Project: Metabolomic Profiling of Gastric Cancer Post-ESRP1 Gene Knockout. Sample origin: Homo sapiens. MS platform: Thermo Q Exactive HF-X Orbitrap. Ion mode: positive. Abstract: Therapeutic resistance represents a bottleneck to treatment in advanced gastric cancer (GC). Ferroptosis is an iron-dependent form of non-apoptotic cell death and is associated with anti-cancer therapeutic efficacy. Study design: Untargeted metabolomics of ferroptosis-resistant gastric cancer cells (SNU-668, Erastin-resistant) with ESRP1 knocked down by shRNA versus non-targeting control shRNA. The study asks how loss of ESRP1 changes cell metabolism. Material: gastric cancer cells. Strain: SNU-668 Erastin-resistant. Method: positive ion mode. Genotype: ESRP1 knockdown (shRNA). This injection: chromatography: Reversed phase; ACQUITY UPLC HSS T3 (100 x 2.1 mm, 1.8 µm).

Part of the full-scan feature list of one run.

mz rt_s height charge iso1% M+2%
110.0089 282 2.2e7 - - -
94.0455 283 9.6e7 - - -
82.5376 283 8.3e7 - - -
73.5323 283 2.3e7 1 2 -
121.1224 285 2.9e7 - - -
128.0193 285 3.2e7 - - -
73.5323 285 2.4e7 - - -
82.0656 285 1.9e7 - - -
82.5376 287 7.7e7 - - -
94.0455 288 9.2e7 - - -
73.5323 288 2.6e7 - - -
84.0812 289 2.6e8 1 0 -
151.0351 289 9.3e7 - - -
121.1224 289 2.7e7 - - -
94.0454 290 1.0e8 - - -
82.0656 290 1.9e7 - - -
84.0812 291 2.7e8 - - -
151.0351 291 9.7e7 - - -
128.0193 292 3.2e7 - - -
110.0089 292 2.4e7 - - -
151.0351 292 9.3e7 - - -
102.1280 295 2.6e7 - - -
151.0351 296 9.6e7 - - -
128.0193 296 3.1e7 - - -
102.1280 299 2.8e7 - - -
82.0656 299 1.9e7 - - -
95.0442 299 1.8e7 - - -
151.0351 300 1.1e8 - - -
110.0089 300 2.4e7 - - -
128.0193 301 3.1e7 - - -
103.5608 301 1.9e7 - - -
84.0812 301 2.8e8 - - -
102.1280 301 2.6e7 - - -
82.0656 301 1.9e7 - - -
73.5323 302 2.9e7 - - -
84.0812 304 2.8e8 - - -
151.0351 304 1.1e8 - - -
121.1224 304 2.9e7 - - -
82.5376 305 7.5e7 - - -
110.0089 305 2.4e7 - - -
82.0656 306 1.8e7 - - -
95.0442 306 1.7e7 - - -
94.0454 307 1.2e8 - - -
82.5375 307 9.5e7 - - -
110.0089 307 2.4e7 - - -
103.5608 307 1.9e7 - - -
151.0351 307 1.1e8 - - -
128.0193 307 3.2e7 - - -
73.5323 307 2.9e7 - - -
102.1280 308 2.8e7 - - -
82.0656 309 1.8e7 - - -
84.0812 311 2.8e8 1 0 -
73.5323 311 3.0e7 - - -
103.5609 311 2.2e7 1 2 -
94.0455 312 1.3e8 - - -
128.0193 312 3.1e7 - - -
82.0656 312 1.8e7 - - -
84.0812 313 2.9e8 1 0 -
110.0089 313 2.5e7 - - -
82.5376 314 8.9e7 - - -
82.0656 315 1.9e7 - - -
128.0193 315 3.2e7 - - -
218.2112 317 3.4e7 1 14 -
110.0089 317 2.6e7 - - -
103.5609 317 2.1e7 - - -
151.0352 318 1.2e8 - - -
82.5377 318 9.1e7 - - -
82.5376 320 1.0e8 - - -
83.5364 320 1.6e7 - - -
84.0812 321 3.1e8 - - -
151.0351 321 1.3e8 - - -
73.5323 321 3.4e7 - - -
82.0656 321 1.9e7 - - -
82.5376 322 1.0e8 - - -
128.0193 323 3.1e7 - - -
102.0917 323 1.5e7 - - -
414.3052 323 1.8e7 1 20 4
142.0712 324 2.4e7 - - -
151.0352 325 1.3e8 - - -
73.5323 325 3.3e7 - - -
80.0500 325 3.2e7 - - -
110.0089 325 2.7e7 - - -
94.0455 326 1.4e8 - - -
128.0193 326 3.3e7 - - -
102.1280 327 3.4e7 - - -
84.0813 327 2.9e8 1 0 -
94.0455 327 1.4e8 1 1 -
82.0656 327 1.9e7 - - -
121.1224 328 2.6e7 - - -
94.0455 331 1.6e8 - - -
102.1281 331 3.6e7 - - -
121.1224 331 2.8e7 - - -
82.0656 331 1.9e7 - - -
73.5323 332 3.6e7 - - -
82.5376 333 1.2e8 - - -
82.0143 333 1.5e7 - - -
94.0455 334 1.6e8 1 1 -
142.0713 334 2.6e7 - - -
151.0352 335 1.4e8 - - -
128.0193 335 3.3e7 - - -
94.0455 336 1.5e8 - - -
110.0089 336 2.8e7 - - -
82.5376 338 1.2e8 - - -
73.5323 339 3.8e7 - - -
110.0089 339 3.0e7 - - -
128.0193 339 3.2e7 - - -
95.0442 339 2.9e7 - - -
84.0812 340 3.1e8 - - -
142.0713 341 3.0e7 - - -
189.0970 341 1.9e7 - - -
171.0663 341 1.4e7 - - -
94.0455 342 1.7e8 1 1 -
151.0352 342 1.6e8 1 4 -
82.5376 342 1.1e8 - - -
83.0380 342 1.5e7 - - -
88.1125 342 1.5e7 - - -
84.0812 342 2.9e8 - - -
94.0455 343 1.8e8 1 1 -
84.0812 343 3.1e8 1 0 -
151.0352 343 1.6e8 1 4 -
170.0661 343 1.4e8 - - -
73.5323 343 3.7e7 - - -
128.0193 343 3.2e7 - - -
110.0089 343 2.9e7 - - -
95.0442 343 2.7e7 - - -
172.0636 343 2.0e7 - - -
82.0142 343 1.5e7 - - -
83.5364 344 1.7e7 - - -
73.5323 348 3.6e7 - - -
110.0089 349 2.4e7 - - -
88.1125 349 1.9e7 - - -
82.5376 349 9.6e7 - - -
472.3470 349 2.9e7 1 25 5
83.5364 349 1.6e7 - - -
73.5323 350 3.8e7 - - -
153.0327 350 2.3e7 - - -
128.0193 350 2.1e7 - - -
187.1262 350 2.0e7 1 9 4
102.0917 350 1.5e7 - - -
151.0351 351 1.5e8 1 12 -
123.0404 351 5.3e7 1 13 15
114.0915 351 2.9e7 - - -
142.0712 351 3.3e7 - - -
95.0442 351 2.9e7 - - -
94.0455 352 1.8e8 - - -
103.5609 352 3.2e7 - - -
94.5459 352 2.2e7 - - -
84.0812 353 3.6e8 - - -
102.0917 353 1.9e7 - - -
183.0977 353 1.5e7 - - -
211.0925 353 1.4e7 - - -
121.1224 354 3.0e7 - - -
102.1280 355 9.7e7 - - -
535.3443 355 1.5e7 1 29 -
246.2424 356 5.4e7 1 15 -
530.3889 356 2.9e7 1 29 7
290.2684 356 1.7e7 1 22 -
82.0658 356 1.6e7 - - -
73.5323 357 2.5e7 - - -
102.0917 357 2.2e7 - - -
84.0812 357 3.8e8 - - -
149.0233 359 1.6e8 1 9 1
245.0780 359 1.6e7 1 13 -
223.0962 360 4.8e7 1 15 -
209.0806 360 1.6e7 1 12 -
84.0812 360 4.3e8 - - -
114.0915 360 2.1e7 - - -
121.1224 361 3.3e7 - - -
102.0917 361 2.5e7 - - -
362.3257 361 3.4e7 1 18 -
279.0928 361 1.7e7 1 14 28
274.2736 362 5.4e8 1 17 1
387.1795 362 3.3e8 1 24 4
318.2997 362 1.6e8 1 19 2
409.1614 362 1.4e8 1 24 4
404.2060 362 1.1e8 1 23 4
425.1352 362 9.4e7 1 25 6
105.0702 362 7.4e7 1 9 -
121.0649 362 4.5e7 1 7 -
80.0500 362 3.1e7 - - -
267.1222 362 2.3e7 1 17 -
82.0656 362 1.9e7 - - -
455.1541 362 1.7e7 1 32 15
84.0812 363 4.6e8 - - -
230.2476 363 2.5e7 1 17 -
376.2588 364 7.6e7 1 23 3
393.2852 364 2.1e7 1 21 -
398.2407 364 2.0e7 1 18 -
82.0656 364 2.0e7 1 7 -
477.3789 364 1.5e7 1 40 -
288.2892 364 1.6e8 1 18 2
304.2993 365 5.2e7 1 23 3
84.0812 365 4.7e8 - - -
119.0856 365 1.7e8 1 11 -
225.1959 365 7.0e7 1 15 -
415.2108 366 7.8e8 1 27 4
437.1927 366 2.7e8 1 26 4
432.2373 366 2.1e8 1 27 4
453.1666 366 1.9e8 1 26 6
135.0804 366 5.9e7 1 11 -
281.1378 366 4.0e7 1 17 -
516.2948 366 3.5e7 1 38 8
91.0546 366 3.2e7 1 7 -
107.0858 366 1.9e7 1 10 -
502.3152 366 1.5e7 1 32 -
460.2684 366 1.8e7 1 26 5
302.3048 367 9.2e7 1 19 2
94.0454 367 3.1e7 - - -
346.3309 367 3.1e7 1 19 -
172.1694 368 5.4e7 1 12 -
372.3101 368 3.6e7 1 25 -
82.0656 368 2.0e7 - - -
84.0812 369 4.5e8 1 0 -
359.2874 369 6.0e7 1 26 4
377.2980 369 4.8e7 1 25 4
430.3456 369 3.7e7 1 29 4
114.0915 369 2.6e7 - - -
435.3010 369 2.6e7 1 31 5
358.2812 369 1.9e7 - - -
398.3257 369 4.6e7 1 28 -
316.3204 369 2.8e7 1 22 -
332.3305 370 3.6e7 1 25 3
102.1280 370 2.2e8 - - -
297.2028 371 2.3e7 1 14 -
102.1280 371 2.2e8 1 0 -
165.0882 371 2.2e7 1 5 -
84.0812 372 4.5e8 1 7 -
330.3360 372 5.9e7 1 20 3
114.0915 372 2.4e7 - - -
374.3621 372 2.1e7 1 27 -
403.3603 373 1.7e8 1 24 4
400.3415 373 1.3e8 1 24 3
84.0812 373 4.4e8 1 0 -
102.1280 373 2.3e8 1 0 -
356.3515 373 1.6e7 1 24 -
426.3570 374 1.3e8 1 25 4
82.0656 374 2.0e7 - - -
383.2033 375 3.8e7 1 17 -
149.0232 376 1.1e8 1 9 -
301.1405 376 6.3e7 1 19 2
279.1586 376 5.3e7 1 17 -
200.2006 376 4.1e7 1 11 -
296.2578 376 4.0e7 1 21 3
278.2473 377 2.9e7 - - -
318.2397 377 2.3e7 1 20 -
358.3671 377 3.2e7 1 27 -
425.2136 378 3.1e7 1 26 -
428.3715 378 2.9e7 1 27 4
403.2318 378 1.4e7 1 24 -
102.1280 379 2.7e8 - - -
494.3231 380 2.2e7 1 26 5
114.0915 380 1.9e7 - - -
303.1772 381 2.5e7 1 16 -
252.2318 381 3.7e7 1 17 -
310.3098 381 2.2e7 - - -
278.2474 383 1.3e8 1 19 -
228.2319 384 1.3e8 1 14 1
261.2209 384 2.4e7 1 18 -
102.1280 384 2.9e8 - - -
130.1590 384 2.0e7 - - -
88.1125 385 9.8e7 - - -
254.2475 385 5.1e8 1 17 1
786.6000 385 2.3e7 - - -
237.2209 385 1.8e7 1 15 -
480.3076 386 2.1e7 1 29 -
198.1851 387 3.8e7 1 13 -
91.0546 387 3.0e7 1 7 -
121.1013 387 1.5e7 1 12 -
280.2631 388 3.6e9 1 20 2
263.2366 388 6.6e8 1 19 2
559.5189 388 2.0e8 1 41 -
245.2261 388 1.6e8 1 18 1
95.0859 388 3.9e7 1 7 -
184.1695 388 3.4e7 1 15 -
170.1538 388 2.7e7 1 12 -
142.1226 388 2.7e7 1 10 -
81.0703 388 2.5e7 1 9 -
156.1382 388 2.4e7 1 9 -
114.0915 388 2.4e7 - - -
118.0653 388 2.0e7 1 11 -
105.0701 388 2.0e7 1 10 -
224.2006 388 2.0e7 1 12 -
242.2474 388 1.9e7 1 15 -
210.1851 388 1.9e7 1 12 -
149.1324 388 1.6e7 1 15 -
128.1070 388 1.5e7 - - -
175.1480 388 1.5e7 1 15 -
109.1014 388 2.8e7 1 11 -
438.2970 389 7.6e7 1 24 4
496.3389 389 4.9e7 1 29 6
268.2631 389 3.4e7 1 16 -
460.2794 389 1.5e7 1 24 -
559.4170 390 7.2e7 1 32 5
441.3176 390 5.1e7 1 29 -
522.3546 390 4.5e7 1 30 6
309.2027 390 2.9e7 1 14 -
177.0881 390 2.6e7 1 6 -
499.3595 390 1.6e7 1 29 -
444.4038 390 1.5e7 1 36 -
760.5842 391 3.3e7 1 43 -
84.0812 391 3.4e8 - - -
535.5187 391 1.8e7 1 42 -
256.2631 392 1.5e9 1 17 1
730.5373 392 4.4e7 1 46 14
561.5345 392 3.8e7 1 33 -
537.5345 392 5.7e7 1 47 -
563.5501 393 4.1e8 1 44 9
226.2163 393 2.8e7 1 13 -
240.2319 393 2.2e7 1 17 -
282.2787 393 6.6e9 1 20 2
265.2522 393 2.5e8 1 18 2
247.2417 393 9.6e7 1 22 -
304.2608 393 2.4e7 1 21 -
704.5215 393 1.8e7 1 41 -
212.2006 394 2.7e7 1 18 -
308.2943 395 1.6e7 1 18 -
463.3384 396 1.9e7 1 25 -
102.1280 400 3.0e8 - - -
413.2655 400 2.3e8 1 25 4
391.2835 400 8.5e7 1 27 -
149.0232 400 8.0e7 1 9 -
429.2393 400 2.5e7 1 27 -
284.2943 400 5.7e8 1 19 2
565.5660 400 1.5e7 1 41 -
310.3099 401 1.3e9 1 22 2
293.2834 401 4.7e7 1 25 3
591.5814 401 4.2e7 1 44 -
619.6127 401 2.6e7 1 45 11
593.5968 401 1.6e7 1 34 -
275.2726 401 1.4e7 1 28 -
102.1280 401 3.2e8 - - -
393.2969 401 5.4e7 1 22 4
84.0812 404 2.7e8 - - -
102.0917 405 2.1e7 - - -
84.0813 406 2.0e8 - - -
200.0471 407 1.7e7 1 11 32
103.1318 407 2.2e7 - - -
414.3053 408 3.2e7 1 20 3
102.1280 409 3.6e8 1 7 -
88.1125 409 1.2e8 - - -
338.3411 410 1.6e8 1 23 3
312.3254 410 4.6e7 1 20 -
84.0812 412 2.3e8 - - -
453.1665 412 1.9e7 - - -
116.1435 413 3.9e7 - - -
130.1590 414 2.8e7 - - -
84.0812 415 2.3e8 - - -
449.3595 415 1.4e9 1 29 5
444.4042 415 1.6e8 1 27 4
245.1745 415 2.2e7 1 12 -
427.3777 416 3.4e8 1 30 4
465.3335 416 2.7e8 1 29 6
139.1117 416 4.7e7 1 11 -
121.1013 416 2.5e7 1 12 -
185.1171 416 2.2e7 1 14 -
315.2525 416 2.0e7 1 21 -
875.7304 416 1.9e7 1 58 22
203.1276 416 1.5e7 1 13 -
780.5507 416 1.8e7 1 50 -
703.5739 416 1.6e7 1 46 10
758.5686 417 2.8e7 1 54 -
84.0812 417 1.5e8 - - -
84.0812 418 1.8e8 - - -
435.2347 418 1.8e7 - - -
102.1280 419 3.5e8 - - -
732.5529 419 2.5e7 - - -
84.0812 422 1.6e8 - - -
754.5350 422 1.7e7 1 44 -
477.3906 426 2.1e7 1 30 6
102.1280 426 3.8e8 - - -
103.1314 428 2.7e7 - - -
116.1436 430 4.0e7 1 9 -
535.3443 432 1.8e7 - - -
84.0813 433 1.7e8 - - -
84.0812 434 1.7e8 - - -
420.2642 434 2.6e7 - - -
103.1314 436 2.7e7 - - -
102.1280 438 3.8e8 - - -
419.2608 440 1.2e8 - - -
130.1591 440 2.9e7 - - -
245.1356 440 1.8e7 1 12 -
361.2190 440 1.2e8 1 17 -
477.3026 440 5.8e7 1 25 -
303.1773 440 4.5e7 1 15 -
96.9221 442 1.9e7 - - -
112.8959 444 2.0e7 - - -
80.9483 444 1.9e7 - - -
84.0813 444 1.3e8 - - -
96.9222 445 2.3e7 - - -
112.8960 447 2.7e7 - - -
84.0812 448 2.9e8 - - -
282.2787 449 5.7e8 1 20 2
280.2632 449 1.1e8 1 19 4
256.2631 449 6.7e7 1 17 -
284.2944 449 1.9e7 1 20 -
265.2522 449 1.9e7 1 21 -
263.2365 449 1.8e7 1 22 -
102.0917 450 2.1e7 - - -
84.0813 450 4.1e8 1 6 -
121.1224 450 2.4e7 1 8 3
